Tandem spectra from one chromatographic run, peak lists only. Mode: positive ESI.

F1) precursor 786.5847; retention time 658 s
175.099, 2
184.073, 6
184.100, 2
189.169, 2
225.112, 2
236.102, 2
246.144, 2
269.243, 2
275.155, 3
279.090, 4
281.100, 5
283.279, 2
305.208, 2
313.181, 2
337.149, 5
345.258, 2
355.102, 2
359.031, 3
371.083, 2
421.325, 2
465.222, 2
538.364, 2
599.482, 3
600.416, 2
626.424, 2
671.537, 2
672.452, 2
674.476, 3
729.710, 2
764.533, 2
770.484, 3
772.561, 2
782.544, 5
783.563, 8
784.573, 18
786.583, 100

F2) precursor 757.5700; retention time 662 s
184.077, 8
197.085, 5
199.072, 2
211.102, 2
213.161, 3
223.097, 2
235.101, 5
237.110, 3
242.120, 2
253.067, 3
255.210, 2
259.237, 3
260.100, 3
325.297, 3
332.250, 2
380.321, 2
386.325, 2
422.858, 2
432.237, 2
501.472, 2
515.383, 4
528.490, 2
611.429, 2
645.445, 14
646.458, 8
691.512, 4
697.549, 4
706.517, 2
737.551, 2
738.539, 2
739.529, 3
739.553, 3
755.560, 3
755.604, 2
755.686, 3
757.571, 100

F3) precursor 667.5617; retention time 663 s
195.068, 9
223.064, 19
224.241, 11
235.207, 10
241.070, 33
252.233, 11
253.190, 9
265.252, 14
282.272, 14
311.287, 11
321.292, 18
339.301, 10
349.285, 58
350.270, 14
351.292, 11
365.288, 10
367.298, 35
368.279, 35
384.270, 15
385.305, 100
386.305, 19
397.346, 28
401.295, 9
403.316, 52
404.324, 13
429.337, 10
454.239, 8
528.328, 8
543.269, 16
553.411, 9
632.527, 9
649.534, 11
665.401, 9
665.525, 14
665.577, 10
667.566, 71

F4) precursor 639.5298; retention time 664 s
207.175, 20
259.235, 16
293.251, 16
294.280, 20
311.268, 17
321.258, 29
334.310, 15
339.264, 16
349.284, 56
350.266, 23
351.264, 23
354.300, 16
357.280, 20
367.298, 43
368.286, 15
373.306, 21
375.280, 19
384.254, 14
385.307, 100
386.309, 24
403.314, 42
410.302, 16
411.311, 18
429.334, 15
497.276, 18
521.412, 14
523.432, 15
582.598, 14
604.497, 16
636.499, 60
637.417, 25
637.454, 18
637.485, 22
637.540, 17
637.638, 15
639.530, 69

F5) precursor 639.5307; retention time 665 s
207.172, 14
211.210, 12
228.171, 12
252.232, 15
270.248, 14
283.265, 13
311.267, 12
321.253, 26
322.236, 22
339.260, 20
339.297, 25
340.272, 16
349.280, 18
350.264, 18
357.275, 39
367.295, 29
368.280, 26
369.278, 18
371.328, 14
373.305, 22
375.282, 15
383.292, 12
385.303, 100
386.311, 29
397.345, 22
403.318, 30
404.310, 16
411.315, 21
429.333, 16
472.326, 12
505.287, 18
523.416, 12
635.494, 14
636.496, 41
637.528, 14
639.535, 55

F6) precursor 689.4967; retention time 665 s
195.070, 1
197.077, 3
205.205, 1
223.059, 3
239.056, 5
241.071, 6
242.076, 1
273.100, 1
353.145, 2
357.125, 1
376.337, 1
465.242, 4
466.249, 1
467.253, 1
468.275, 1
491.051, 1
533.373, 1
557.282, 1
573.496, 1
575.457, 2
577.371, 27
578.364, 4
579.379, 7
580.380, 1
590.309, 1
592.349, 1
601.491, 1
636.455, 1
657.475, 1
671.531, 2
675.585, 1
686.433, 1
686.611, 1
686.668, 1
687.524, 2
689.496, 100

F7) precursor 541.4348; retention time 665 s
228.218, 5
240.268, 4
243.115, 4
260.233, 5
261.119, 49
262.126, 9
264.054, 7
296.291, 11
297.902, 4
365.130, 4
383.181, 4
401.277, 100
402.283, 16
402.318, 5
419.291, 10
442.298, 5
497.247, 4
508.450, 6
523.481, 5
538.447, 5
539.406, 8
539.541, 7
541.440, 92

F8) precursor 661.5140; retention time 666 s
196.168, 9
211.070, 14
229.033, 16
232.138, 15
241.204, 14
288.241, 11
294.272, 11
311.285, 13
337.253, 11
350.268, 12
376.252, 48
376.305, 13
384.274, 10
418.254, 26
419.267, 10
429.265, 13
478.302, 11
488.376, 11
493.289, 11
498.385, 9
501.379, 11
530.522, 21
546.385, 30
547.367, 13
547.439, 37
549.315, 15
549.463, 13
551.340, 20
575.347, 11
605.384, 17
643.515, 20
646.495, 12
658.465, 12
658.569, 12
659.524, 37
661.510, 100

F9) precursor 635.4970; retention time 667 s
203.183, 8
207.167, 4
219.092, 6
235.205, 4
245.220, 5
282.275, 6
283.262, 6
294.279, 4
297.073, 5
298.131, 4
319.121, 5
321.256, 6
340.247, 7
349.287, 5
350.275, 4
358.252, 8
367.304, 7
375.293, 5
385.305, 7
386.305, 4
403.312, 8
407.296, 5
410.253, 6
435.251, 5
521.416, 21
522.418, 7
523.444, 4
540.419, 4
570.482, 5
617.477, 5
618.468, 10
619.496, 5
632.599, 5
633.469, 6
633.520, 6
635.497, 100

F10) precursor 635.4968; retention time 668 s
189.170, 4
192.006, 4
235.202, 4
259.243, 7
260.247, 5
276.228, 4
283.264, 25
284.265, 6
293.259, 4
310.187, 5
322.248, 3
337.278, 4
339.265, 5
351.305, 5
368.278, 4
375.287, 11
385.310, 16
386.289, 4
405.336, 4
411.325, 8
498.283, 4
502.246, 6
507.450, 7
521.416, 38
522.420, 12
594.441, 5
594.566, 4
603.500, 4
617.491, 7
618.473, 36
619.475, 13
621.520, 4
633.307, 4
633.496, 18
633.611, 4
635.495, 100

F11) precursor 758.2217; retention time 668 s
184.076, 43
187.150, 7
190.179, 7
197.081, 10
221.079, 9
222.086, 8
225.045, 24
226.046, 9
227.043, 7
239.091, 13
240.096, 13
267.004, 8
281.050, 36
283.036, 11
299.064, 100
300.064, 28
301.060, 9
302.055, 9
326.959, 8
341.017, 30
343.017, 23
355.067, 32
356.069, 11
357.067, 17
359.031, 56
360.032, 15
361.027, 10
415.035, 49
416.045, 21
417.030, 11
429.094, 24
430.087, 13
434.049, 9
503.103, 19
590.372, 7
755.617, 8

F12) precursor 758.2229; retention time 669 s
184.072, 10
197.086, 12
221.085, 9
222.086, 7
225.043, 14
239.096, 34
240.094, 10
241.096, 5
281.053, 38
282.052, 8
283.047, 7
285.008, 5
299.061, 100
300.060, 11
301.063, 16
341.018, 20
342.012, 8
342.996, 5
343.017, 5
344.971, 12
355.070, 29
356.066, 6
359.026, 76
360.028, 6
361.034, 12
415.036, 60
416.039, 12
417.035, 14
419.023, 6
429.090, 27
430.092, 7
449.098, 5
475.003, 8
476.003, 5
503.105, 11
755.704, 5

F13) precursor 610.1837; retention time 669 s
225.042, 9
239.096, 41
240.096, 9
241.092, 6
266.999, 17
268.983, 7
281.052, 23
283.032, 4
285.009, 58
286.013, 18
287.010, 5
299.062, 36
300.059, 15
303.021, 9
304.025, 6
339.301, 6
343.296, 10
344.975, 11
349.285, 13
350.267, 6
355.071, 100
356.070, 38
357.067, 23
367.296, 6
368.283, 9
373.084, 7
375.281, 4
385.306, 32
386.298, 6
400.984, 20
401.987, 9
403.315, 21
415.038, 9
418.993, 24
419.995, 9
420.993, 4

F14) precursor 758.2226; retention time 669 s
184.074, 10
197.080, 14
221.084, 25
225.043, 29
226.050, 8
227.041, 8
239.095, 27
240.095, 8
281.051, 28
283.047, 11
285.011, 10
299.062, 100
300.062, 36
301.059, 18
302.059, 6
326.963, 5
341.018, 30
342.018, 9
344.977, 15
355.070, 37
356.068, 12
357.068, 5
358.068, 5
359.027, 72
360.029, 20
361.024, 14
362.032, 6
415.034, 61
416.038, 18
417.034, 9
418.038, 5
429.092, 24
430.088, 12
431.081, 5
474.997, 8
503.108, 15

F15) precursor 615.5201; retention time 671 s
235.203, 8
239.097, 15
241.095, 10
268.999, 15
285.010, 14
286.012, 7
287.009, 15
288.012, 6
299.063, 8
300.068, 7
301.059, 16
302.058, 6
322.281, 6
339.298, 15
340.297, 8
343.297, 16
349.284, 45
350.287, 12
355.071, 11
356.069, 17
357.068, 47
357.272, 7
367.297, 31
368.279, 34
369.278, 8
375.282, 8
385.304, 100
386.310, 22
387.305, 6
402.982, 8
403.317, 43
404.318, 11
417.026, 8
421.001, 9
595.507, 6
613.514, 22

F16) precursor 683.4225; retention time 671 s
175.126, 15
217.098, 14
221.037, 14
223.056, 15
227.039, 19
269.191, 18
320.295, 12
327.071, 12
353.090, 16
354.094, 17
365.283, 16
367.305, 12
385.299, 15
386.322, 20
397.339, 13
398.364, 13
403.301, 31
453.205, 18
454.212, 17
479.234, 35
495.267, 26
552.330, 15
557.277, 100
557.314, 27
558.274, 23
579.365, 27
580.369, 21
595.367, 14
605.379, 29
606.382, 16
607.387, 20
667.492, 13
679.436, 15
681.540, 25
681.602, 13
683.415, 75

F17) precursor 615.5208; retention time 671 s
174.074, 10
235.206, 22
239.097, 11
240.101, 12
241.094, 11
252.231, 10
283.055, 10
285.008, 14
286.010, 18
287.013, 12
288.012, 9
301.059, 12
321.290, 11
339.266, 11
339.300, 25
340.302, 9
343.294, 35
349.284, 68
350.273, 28
355.074, 21
356.072, 28
357.064, 24
357.277, 12
358.069, 19
367.297, 40
368.278, 50
369.284, 12
375.290, 11
385.305, 100
386.306, 33
403.315, 67
404.322, 13
417.033, 12
418.028, 9
595.502, 13
613.520, 32

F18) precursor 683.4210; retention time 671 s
197.093, 22
239.062, 38
241.070, 18
290.284, 27
304.271, 20
307.210, 23
327.079, 35
327.115, 21
328.086, 17
349.283, 41
350.280, 17
353.091, 33
354.099, 18
361.191, 21
397.385, 17
403.323, 31
432.159, 29
453.216, 89
453.475, 24
479.244, 100
480.246, 17
495.270, 32
507.418, 22
557.293, 48
558.283, 26
579.353, 82
580.356, 24
585.519, 20
605.374, 36
606.386, 33
629.519, 26
663.560, 17
680.380, 19
680.632, 22
680.983, 17
681.532, 23

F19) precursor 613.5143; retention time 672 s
211.205, 12
221.085, 17
222.083, 11
235.204, 11
239.095, 52
240.097, 18
267.002, 19
281.051, 21
285.010, 45
286.012, 29
299.062, 43
300.061, 29
301.063, 20
339.299, 32
343.298, 27
345.977, 14
349.283, 66
350.278, 32
355.068, 91
356.071, 66
357.068, 45
357.273, 17
358.071, 24
367.295, 43
368.283, 38
369.277, 11
385.305, 100
386.305, 36
400.981, 13
401.983, 14
403.315, 60
404.318, 26
416.038, 20
418.995, 25
419.994, 19
613.512, 56

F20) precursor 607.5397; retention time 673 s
189.166, 9
202.156, 7
221.079, 11
237.225, 26
239.097, 38
255.244, 8
267.003, 21
268.984, 10
280.215, 14
281.050, 18
284.294, 14
285.009, 58
286.009, 9
299.063, 38
303.022, 17
305.295, 26
309.294, 11
333.289, 92
334.293, 32
344.974, 19
351.299, 100
352.300, 30
355.070, 92
356.073, 22
359.034, 9
369.307, 41
369.339, 11
370.319, 8
373.094, 17
400.978, 16
415.042, 8
418.994, 29
419.983, 9
420.022, 7
605.495, 9
605.581, 8

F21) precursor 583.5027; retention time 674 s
175.018, 13
197.189, 13
223.206, 10
231.082, 40
261.117, 11
283.279, 12
298.251, 8
319.274, 9
337.276, 18
338.278, 13
339.354, 8
340.286, 7
343.302, 14
352.278, 9
352.301, 8
355.318, 15
369.300, 17
369.325, 25
388.332, 10
401.280, 37
463.209, 8
486.919, 13
509.216, 10
541.440, 100
542.441, 27
564.477, 8
568.536, 9
573.076, 5
579.523, 9
580.446, 15
580.570, 52
581.475, 10
581.593, 14
583.506, 32

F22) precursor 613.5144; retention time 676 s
174.076, 10
224.243, 6
225.221, 5
235.206, 9
241.091, 7
280.261, 10
281.043, 6
321.254, 6
321.293, 14
331.270, 9
339.260, 11
339.299, 23
340.290, 9
343.297, 13
344.304, 7
349.286, 79
350.274, 26
351.278, 6
355.068, 13
356.066, 7
357.279, 15
365.285, 8
367.298, 39
368.280, 45
369.283, 25
375.281, 6
385.306, 100
386.305, 30
387.315, 9
403.317, 67
404.319, 16
577.499, 9
595.495, 7
596.485, 11
610.524, 5
613.509, 34

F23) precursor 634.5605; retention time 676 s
192.174, 5
218.157, 5
223.151, 9
232.082, 5
234.221, 6
236.241, 7
237.215, 13
238.222, 7
243.132, 14
263.233, 5
264.265, 5
280.207, 10
293.208, 10
305.290, 6
309.284, 5
328.075, 5
333.285, 61
334.291, 13
351.299, 100
352.308, 16
353.300, 10
358.070, 6
360.223, 5
369.314, 40
387.402, 5
395.314, 5
406.301, 6
509.280, 8
521.414, 21
522.413, 8
617.483, 12
618.467, 7
630.523, 14
631.514, 24
632.529, 16
632.604, 10

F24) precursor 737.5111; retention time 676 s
215.144, 8
217.102, 15
221.084, 11
228.066, 8
236.145, 12
238.224, 10
247.967, 7
319.268, 7
328.125, 9
360.241, 8
364.323, 11
436.105, 7
441.280, 9
443.207, 9
479.382, 8
523.366, 9
528.327, 8
537.231, 8
542.505, 9
554.029, 8
563.519, 8
595.481, 7
607.383, 7
622.600, 8
667.549, 7
677.544, 9
681.551, 9
694.507, 9
695.533, 10
733.583, 7
734.616, 7
735.454, 23
735.593, 11
735.645, 9
735.737, 8
737.516, 100

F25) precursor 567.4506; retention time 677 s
175.010, 21
176.016, 4
209.087, 7
231.077, 100
282.275, 6
287.144, 5
299.305, 5
303.021, 6
310.306, 10
355.064, 6
360.271, 6
368.355, 5
382.352, 4
402.229, 4
508.991, 6
525.599, 5
564.546, 8
565.549, 39

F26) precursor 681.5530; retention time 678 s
209.206, 3
233.189, 3
245.112, 3
292.220, 3
319.145, 3
322.271, 3
327.079, 5
339.303, 3
350.282, 3
352.290, 4
353.108, 4
383.296, 3
389.284, 10
399.299, 20
400.297, 10
401.322, 3
417.302, 3
433.333, 6
445.323, 3
453.226, 5
473.330, 4
474.351, 3
480.228, 3
545.367, 3
551.336, 7
557.288, 3
579.364, 3
607.396, 9
613.425, 3
616.061, 3
645.538, 3
678.364, 3
678.439, 4
679.434, 6
679.601, 3
681.554, 100

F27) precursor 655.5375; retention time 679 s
229.060, 5
321.249, 6
333.029, 9
335.268, 18
339.262, 12
340.249, 5
354.251, 7
357.272, 10
358.276, 9
359.290, 11
371.219, 9
371.283, 7
373.309, 14
374.275, 7
377.320, 10
384.153, 6
385.297, 7
386.295, 15
390.299, 7
397.304, 6
399.328, 11
412.364, 7
445.263, 11
509.306, 9
591.519, 6
605.319, 7
606.582, 5
637.302, 6
637.414, 7
652.389, 6
652.444, 11
653.445, 7
653.553, 26
653.604, 7
653.681, 6
655.534, 100

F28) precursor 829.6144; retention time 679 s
191.061, 8
218.137, 7
233.003, 7
307.265, 8
308.264, 6
310.148, 6
311.274, 9
367.300, 7
387.322, 5
400.271, 7
419.211, 8
450.459, 4
453.216, 11
491.329, 7
538.217, 5
553.982, 5
581.462, 5
609.413, 6
614.445, 4
674.575, 5
705.500, 9
707.482, 4
709.316, 5
737.498, 8
745.976, 3
746.528, 6
783.522, 3
801.721, 4
826.433, 3
827.427, 7
827.573, 10
827.698, 5
829.610, 100

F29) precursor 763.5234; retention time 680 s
173.130, 23
185.128, 18
197.080, 62
215.228, 22
245.005, 53
299.056, 33
301.067, 23
311.157, 13
355.066, 14
362.344, 41
403.330, 18
408.320, 13
449.101, 18
479.421, 18
490.062, 15
496.278, 17
510.287, 14
521.006, 15
551.320, 20
558.320, 15
573.418, 13
601.368, 18
605.547, 15
608.422, 22
612.453, 15
635.347, 14
636.360, 17
637.357, 32
638.350, 15
654.458, 14
674.537, 15
704.519, 19
709.517, 14
759.618, 18
760.594, 26
763.530, 100

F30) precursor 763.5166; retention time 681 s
184.075, 14
197.087, 14
217.007, 12
224.062, 19
243.067, 13
255.025, 12
281.141, 14
321.277, 12
351.287, 20
358.321, 17
380.252, 14
429.246, 13
443.209, 15
447.286, 14
473.425, 14
496.283, 15
519.364, 15
551.327, 50
552.334, 39
553.333, 12
597.520, 17
607.391, 29
608.256, 30
608.433, 13
621.418, 12
635.341, 15
637.356, 15
638.388, 14
664.320, 28
665.310, 23
665.468, 18
666.345, 12
728.540, 17
759.511, 12
760.595, 15
763.523, 100

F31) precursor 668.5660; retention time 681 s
235.201, 18
266.259, 11
282.272, 18
321.285, 12
322.278, 12
339.302, 17
340.287, 12
348.270, 10
349.290, 46
350.285, 18
367.294, 66
368.279, 50
369.277, 11
385.305, 100
386.299, 24
397.348, 17
398.350, 16
403.315, 79
404.324, 30
439.211, 13
440.212, 24
441.202, 19
495.264, 18
496.272, 42
497.274, 59
498.280, 24
551.331, 14
552.330, 22
553.334, 68
554.332, 12
609.411, 11
649.558, 17
650.544, 20
665.529, 12
666.558, 12
668.568, 53

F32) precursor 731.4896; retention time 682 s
209.193, 12
259.236, 12
274.955, 7
338.275, 15
386.348, 8
410.290, 11
423.334, 11
429.263, 7
495.265, 24
496.262, 23
497.280, 11
551.335, 49
552.331, 52
563.235, 9
607.410, 28
608.396, 26
637.442, 13
647.419, 11
648.424, 16
649.422, 10
663.453, 17
664.453, 11
679.406, 7
685.438, 11
686.437, 100
687.444, 95
688.437, 20
688.479, 14
693.412, 13
712.545, 10
716.624, 11
723.398, 12
728.576, 11
728.973, 7
729.520, 8
729.590, 10

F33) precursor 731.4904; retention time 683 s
190.162, 6
215.041, 10
215.128, 9
232.108, 8
251.050, 8
263.237, 7
265.250, 6
266.997, 9
267.120, 7
341.249, 7
383.134, 7
385.327, 7
493.471, 9
495.263, 32
496.268, 11
497.264, 7
537.474, 7
551.331, 76
552.334, 8
571.448, 12
607.399, 38
608.390, 17
608.441, 8
609.396, 10
610.439, 7
617.462, 8
663.448, 8
664.442, 8
686.440, 46
687.443, 100
687.550, 9
688.443, 44
689.431, 7
692.451, 9
697.543, 6
699.537, 9

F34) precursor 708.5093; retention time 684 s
235.117, 9
271.101, 10
283.240, 11
294.103, 11
297.275, 10
303.212, 21
315.200, 11
322.170, 12
328.232, 15
350.162, 14
384.139, 8
385.298, 10
439.203, 16
440.212, 12
495.275, 33
496.265, 24
551.326, 100
552.327, 10
553.351, 9
553.390, 11
559.508, 10
590.519, 12
606.469, 11
607.394, 60
608.386, 30
610.399, 9
612.916, 13
648.824, 9
663.447, 10
663.488, 13
664.546, 10
672.099, 8
705.415, 17
706.417, 10
706.529, 12
706.718, 11

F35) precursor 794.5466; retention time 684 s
236.075, 4
244.115, 5
283.265, 6
334.102, 6
369.313, 7
387.240, 4
399.201, 4
439.209, 7
440.152, 4
495.265, 13
496.266, 8
507.278, 6
551.329, 58
551.865, 4
552.325, 18
553.336, 11
607.391, 100
608.403, 39
626.414, 4
655.010, 7
661.419, 6
661.453, 5
663.455, 59
664.459, 27
665.452, 9
667.516, 5
696.422, 4
719.589, 5
721.528, 6
762.992, 5
773.644, 4
790.565, 6
792.905, 5

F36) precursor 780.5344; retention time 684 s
205.154, 8
259.242, 8
260.240, 8
277.225, 7
298.078, 9
302.061, 8
307.264, 17
341.339, 8
355.072, 14
356.072, 22
358.050, 8
359.029, 11
360.022, 8
439.193, 7
444.310, 8
495.269, 33
496.263, 26
525.996, 8
537.974, 7
551.326, 78
552.334, 38
590.958, 7
607.392, 100
608.401, 40
663.455, 48
664.450, 37
665.453, 11
696.002, 11
706.471, 10
713.570, 9
719.423, 12
723.563, 7
726.774, 7
750.512, 7
776.714, 8
777.648, 8

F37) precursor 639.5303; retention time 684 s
207.179, 9
217.194, 11
311.268, 13
321.253, 22
339.266, 30
339.300, 32
340.250, 21
340.300, 10
343.294, 12
347.264, 9
349.283, 59
350.275, 17
351.292, 10
352.309, 9
357.275, 69
358.281, 11
367.296, 28
368.285, 47
369.274, 14
369.307, 30
371.330, 11
375.289, 36
383.286, 11
385.309, 100
386.301, 27
393.312, 11
397.344, 9
403.318, 46
404.315, 9
411.320, 9
429.331, 11
522.430, 12
621.521, 16
622.509, 15
636.503, 24
639.526, 69

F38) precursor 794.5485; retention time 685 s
283.271, 9
286.005, 7
352.304, 9
371.104, 8
377.154, 7
412.328, 13
439.203, 7
495.265, 36
512.402, 8
534.516, 7
542.166, 8
551.325, 100
552.337, 41
553.333, 29
582.365, 7
607.388, 99
608.396, 43
608.441, 14
609.393, 10
609.436, 14
631.410, 7
644.619, 9
663.455, 42
664.445, 16
664.480, 12
698.458, 10
705.560, 6
718.617, 9
735.526, 7
736.627, 9
764.552, 11
774.465, 6
790.727, 7
791.544, 10
791.660, 14
792.569, 20

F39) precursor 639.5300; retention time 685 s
173.094, 13
235.208, 11
247.240, 7
252.231, 8
265.268, 8
308.285, 9
321.249, 27
322.262, 9
339.265, 19
339.297, 12
340.245, 16
341.249, 7
349.283, 42
350.292, 15
351.273, 7
357.273, 24
358.272, 13
367.294, 33
368.279, 16
369.306, 21
375.285, 26
383.290, 13
385.305, 100
386.306, 13
391.291, 8
397.338, 20
403.320, 31
404.313, 8
411.327, 12
430.336, 7
605.547, 6
621.514, 8
623.515, 6
636.499, 22
637.505, 14
639.533, 39

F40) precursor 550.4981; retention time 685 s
190.213, 5
196.168, 10
203.196, 12
212.144, 13
215.179, 19
243.214, 12
250.908, 12
267.102, 11
284.291, 14
287.200, 11
295.306, 18
296.292, 100
297.302, 24
313.314, 17
314.313, 7
328.308, 9
339.181, 16
346.309, 17
355.071, 9
414.381, 10
447.256, 12
517.393, 10
530.849, 12
532.488, 16
533.485, 7
535.096, 6
547.300, 11
548.516, 20
550.503, 29

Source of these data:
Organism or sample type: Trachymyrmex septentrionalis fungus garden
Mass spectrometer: maXis
Study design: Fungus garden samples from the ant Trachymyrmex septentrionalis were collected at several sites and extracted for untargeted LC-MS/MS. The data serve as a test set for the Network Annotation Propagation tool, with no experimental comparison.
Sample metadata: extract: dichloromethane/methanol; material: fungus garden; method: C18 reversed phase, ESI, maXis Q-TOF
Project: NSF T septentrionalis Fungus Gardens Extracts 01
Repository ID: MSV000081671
